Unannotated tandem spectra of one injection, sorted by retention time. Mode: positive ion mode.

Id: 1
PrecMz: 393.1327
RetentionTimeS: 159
mz_array: [149.0230,167.0328,319.2230,301.9749,316.9376,343.1731,245.0499,254.9249,300.9246,357.2554,169.0154,241.9110,315.0099,237.0030]
intensity_array: [100.0,48.4,35.5,32.9,32.9,32.9,32.3,32.3,31.6,31.6,31.0,31.0,31.0,30.3]

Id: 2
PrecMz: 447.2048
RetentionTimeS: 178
mz_array: [286.8852,260.8845,251.1017,295.1573,211.0586,221.0252,243.9394,263.1488,197.0591,402.1306,387.1344,429.0864,431.0629,147.9917]
intensity_array: [100.0,94.5,92.6,87.1,85.2,83.4,83.4,81.5,77.8,76.0,74.1,74.1,74.1,72.3]

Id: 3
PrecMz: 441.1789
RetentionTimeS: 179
mz_array: [167.0329,195.0634,189.0921,425.3114,208.0946,424.2447,142.0803,190.1104,439.2026,401.2572,362.9951,241.0824,109.1010,235.0967]
intensity_array: [100.0,80.2,79.2,76.4,64.1,63.2,62.3,62.3,62.3,61.3,55.7,51.9,50.0,50.0]

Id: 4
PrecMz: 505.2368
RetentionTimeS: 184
mz_array: [273.2215,491.2616,473.2500,455.2403,339.1302,145.1082,277.2143,299.0393,423.9983,488.2242,305.0877,174.1419,460.9228,281.1096]
intensity_array: [100.0,100.0,93.7,87.3,79.7,76.0,68.3,67.1,65.8,65.8,64.6,63.3,63.3,62.0]

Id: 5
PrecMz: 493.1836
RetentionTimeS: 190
mz_array: [475.2686,457.2565,439.2473,411.2523,458.2579,273.2189,476.2690,440.2462,413.2648,421.2345,187.1468,275.2361,429.2614,161.1323]
intensity_array: [100.0,76.0,45.3,28.9,26.4,21.8,20.8,18.5,18.4,17.1,12.8,11.9,11.3,11.1]

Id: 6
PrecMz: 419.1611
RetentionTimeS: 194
mz_array: [401.2311,383.2195,402.2325,375.2111,275.2355,109.1007,355.2267,201.1623,219.1763,149.1319,337.2186,313.1432,187.1472,173.1292]
intensity_array: [100.0,41.2,34.9,12.5,12.4,11.7,11.2,9.2,8.7,8.1,6.9,6.8,6.5,6.0]

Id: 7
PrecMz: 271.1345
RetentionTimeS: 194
mz_array: [174.1473,162.0296,132.9946,100.1032,211.0788,160.0349,193.1204,178.0950,227.1070,269.1442,161.0156,220.1326,151.8335,269.2029]
intensity_array: [100.0,82.6,79.7,78.3,78.3,76.8,76.8,73.9,73.9,73.9,72.5,72.5,68.1,68.1]

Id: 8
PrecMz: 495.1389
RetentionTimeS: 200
mz_array: [493.2846,345.2018,479.2244,476.2691,415.2487,416.2491,183.0287,189.0416,235.1378,273.2194,454.2612,493.2246,324.0364,477.3290]
intensity_array: [100.0,63.1,47.6,46.4,43.4,42.2,36.9,35.7,35.1,35.1,33.9,33.3,32.7,32.7]

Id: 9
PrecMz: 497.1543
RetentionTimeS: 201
mz_array: [495.2322,467.2370,395.1738,415.2433,143.0280,225.1053,291.1608,107.0873,480.2442,449.2276,207.0681,306.1314,479.2396,259.1310]
intensity_array: [100.0,25.4,22.4,20.3,20.0,18.8,18.5,18.2,18.2,17.9,17.0,17.0,17.0,16.7]

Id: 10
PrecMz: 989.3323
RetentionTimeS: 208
mz_array: [497.2504,498.2542,515.2592,453.2621,499.2547,516.2563,454.2643,496.2724,479.2371,183.1224,499.3631,894.5028,516.2172,744.3786]
intensity_array: [100.0,40.8,13.6,13.0,7.0,5.5,5.4,4.4,4.2,4.1,3.9,3.9,3.7,3.4]

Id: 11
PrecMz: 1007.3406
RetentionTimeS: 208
mz_array: [515.2598,497.2484,516.2617,453.2569,498.2535,454.2686,273.2240,517.2731,513.2411,471.5357,395.2560,646.3363,485.2182,414.2917]
intensity_array: [100.0,65.7,39.6,33.0,16.4,11.0,10.6,9.3,8.9,8.6,8.1,7.9,7.8,7.7]

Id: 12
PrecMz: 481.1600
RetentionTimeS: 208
mz_array: [479.2385,465.2578,329.2048,429.1733,133.1095,466.2765,173.0229,214.0118,381.2106,168.0676,191.0363,456.2536,174.0267,177.1194]
intensity_array: [100.0,12.2,11.5,11.5,9.5,9.2,9.0,8.6,8.6,8.3,8.3,8.3,8.1,8.1]

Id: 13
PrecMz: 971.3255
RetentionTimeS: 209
mz_array: [497.2481,498.2529,479.2406,483.2711,515.2618,499.2512,495.2646,516.2613,453.2625,475.2688,476.2899,454.2480,395.2453,465.2471]
intensity_array: [100.0,30.8,11.5,10.7,10.4,9.1,6.9,6.6,5.7,5.0,5.0,4.3,4.0,4.0]

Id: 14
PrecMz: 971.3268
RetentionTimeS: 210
mz_array: [497.2492,498.2507,479.2376,515.2565,483.2829,495.2370,473.2169,453.2663,480.2332,233.0768,455.2585,440.2531,375.1655,502.2785]
intensity_array: [100.0,48.7,13.5,8.3,6.0,5.9,5.4,4.9,4.6,4.0,3.9,3.9,3.8,3.6]

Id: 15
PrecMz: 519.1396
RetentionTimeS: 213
mz_array: [479.2388,480.2413,173.0191,461.2269,329.2057,273.2221,481.2403,439.2453,462.2334,187.1470,497.2509,255.2107,274.2227,174.0239]
intensity_array: [100.0,37.7,18.8,9.7,9.0,8.3,8.0,5.2,4.2,4.0,3.6,3.6,3.2,3.0]

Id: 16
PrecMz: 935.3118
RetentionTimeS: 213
mz_array: [479.2394,480.2428,481.2567,495.2028,497.2505,482.2433,744.4044,467.7790,329.2209,457.2606,479.0830,437.1692,483.0414,474.9414]
intensity_array: [100.0,51.1,14.5,14.4,10.8,10.0,9.3,9.1,9.0,8.7,8.7,8.3,7.7,7.4]

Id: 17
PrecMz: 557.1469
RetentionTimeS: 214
mz_array: [479.2411,480.2411,329.2008,173.0180,461.2257,497.2542,311.1897,481.2430,227.1279,147.1141,265.1259,281.0340,476.2606,555.2181]
intensity_array: [100.0,32.7,20.5,11.7,9.9,8.4,6.7,5.9,5.4,4.8,4.8,4.8,4.8,4.7]

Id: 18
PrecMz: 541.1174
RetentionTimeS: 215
mz_array: [461.2265,497.2492,462.2378,480.2399,463.2330,499.2667,479.2372,297.2227,539.2950,215.9635,347.1288,333.2495,255.2015,187.0021]
intensity_array: [100.0,67.9,45.8,41.6,34.0,29.8,27.1,26.7,25.2,21.0,21.0,19.8,19.1,18.7]

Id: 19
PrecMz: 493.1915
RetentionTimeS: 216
mz_array: [475.2621,475.2985,491.3091,491.2747,479.2721,273.2272,457.2539,461.2966,175.0774,221.1566,149.1290,149.0172,473.2560,477.2283]
intensity_array: [100.0,66.2,65.7,61.3,54.9,48.0,47.0,46.1,45.6,43.1,42.2,39.2,39.2,38.7]

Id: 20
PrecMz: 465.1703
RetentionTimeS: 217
mz_array: [463.2444,444.2901,413.2503,463.3698,191.0295,109.0981,396.2465,419.2439,395.2494,426.2704,145.0963,383.7355,167.0335,378.7238]
intensity_array: [100.0,19.5,15.7,14.4,14.1,13.9,12.8,10.9,10.4,10.2,9.3,9.3,9.2,9.0]

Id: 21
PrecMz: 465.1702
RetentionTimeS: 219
mz_array: [463.2437,191.0285,449.2165,313.2133,149.0245,173.0185,192.0329,297.2199,314.2094,321.1848,265.9708,427.2419,419.2549,444.2983]
intensity_array: [100.0,13.8,9.6,7.4,4.2,4.1,3.9,3.8,3.4,3.3,3.1,3.0,2.9,2.9]

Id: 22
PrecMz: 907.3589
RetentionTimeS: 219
mz_array: [465.2577,466.2622,463.2453,191.0359,467.2625,905.5193,464.2440,468.2784,483.2952,151.1111,465.3679,121.0472,313.2169,857.8509]
intensity_array: [100.0,24.5,18.8,15.1,13.4,11.4,10.0,6.9,6.7,6.3,5.9,5.4,5.3,5.3]

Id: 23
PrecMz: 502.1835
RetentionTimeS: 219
mz_array: [465.2581,463.2434,464.2473,191.0291,313.2088,461.2520,119.0828,145.1022,193.0904,173.0191,327.9023,499.2489,160.0348,197.1315]
intensity_array: [100.0,97.2,31.5,19.7,14.5,13.5,12.3,9.3,9.3,8.7,8.5,7.9,7.5,7.5]

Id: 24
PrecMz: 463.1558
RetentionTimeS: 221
mz_array: [173.0190,313.2122,191.0302,314.2178,442.2662,424.2563,445.2512,460.2785,174.0240,297.2219,274.2192,407.2495,427.2488,446.2612]
intensity_array: [100.0,100.0,85.5,44.0,43.3,41.1,36.7,34.5,30.9,29.5,28.0,28.0,27.6,27.6]

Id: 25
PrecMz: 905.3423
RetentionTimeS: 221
mz_array: [463.2444,465.2569,464.2472,466.2633,297.2184,903.4994,481.2447,313.2099,467.2681,189.0201,463.3083,173.0182,461.2256,482.2575]
intensity_array: [100.0,70.1,29.7,18.1,15.5,13.5,9.9,9.1,8.3,5.5,5.4,5.3,5.3,4.3]

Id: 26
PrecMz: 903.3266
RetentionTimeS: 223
mz_array: [463.2430,464.2485,297.2177,465.2596,189.0147,461.2280,481.2554,466.2618,504.2770,313.2161,315.2291,462.2330,173.0185,298.2177]
intensity_array: [100.0,32.5,15.6,14.6,9.7,6.7,5.1,4.4,3.2,3.2,2.6,2.6,2.1,2.1]

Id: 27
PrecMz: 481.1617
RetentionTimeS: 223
mz_array: [463.2456,479.2371,464.2480,437.2908,311.2220,152.0447,177.0665,311.7733,275.3001,121.0978,151.0795,278.9005,177.0877,122.0676]
intensity_array: [100.0,65.7,30.0,21.7,20.9,20.6,20.6,20.6,20.2,19.8,19.8,19.5,19.1,18.8]

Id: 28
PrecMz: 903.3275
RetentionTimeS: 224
mz_array: [463.2445,464.2469,297.2171,189.0137,465.2554,481.2533,461.2278,466.2647,298.2275]
intensity_array: [100.0,36.7,14.0,11.5,11.3,5.0,2.9,2.6,2.5]

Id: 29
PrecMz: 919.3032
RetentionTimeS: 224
mz_array: [479.2226,479.2724,463.2520,481.2477,297.2084,480.2194,481.2916,477.2539,217.1669,404.8684,158.9669,507.2593,211.0557,473.8627]
intensity_array: [100.0,33.2,24.4,22.8,22.3,20.0,16.9,13.8,13.1,11.9,11.7,11.7,11.1,10.9]

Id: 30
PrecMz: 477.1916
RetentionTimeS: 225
mz_array: [459.2722,441.2625,460.2744,275.2338,442.2700,257.2236,187.1449,475.2661,273.2206,167.0329,256.2142,274.2302,175.1505,185.0410]
intensity_array: [100.0,39.1,38.2,28.3,21.2,19.3,16.1,13.6,11.8,11.1,10.5,9.2,9.2,8.8]

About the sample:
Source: Cyanobacteria
Instrument: maXis
Preparation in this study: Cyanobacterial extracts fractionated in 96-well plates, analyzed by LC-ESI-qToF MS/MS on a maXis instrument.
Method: LC-ESI-qToF MS/MS, maXis
Project: Cyanobacteria
MassIVE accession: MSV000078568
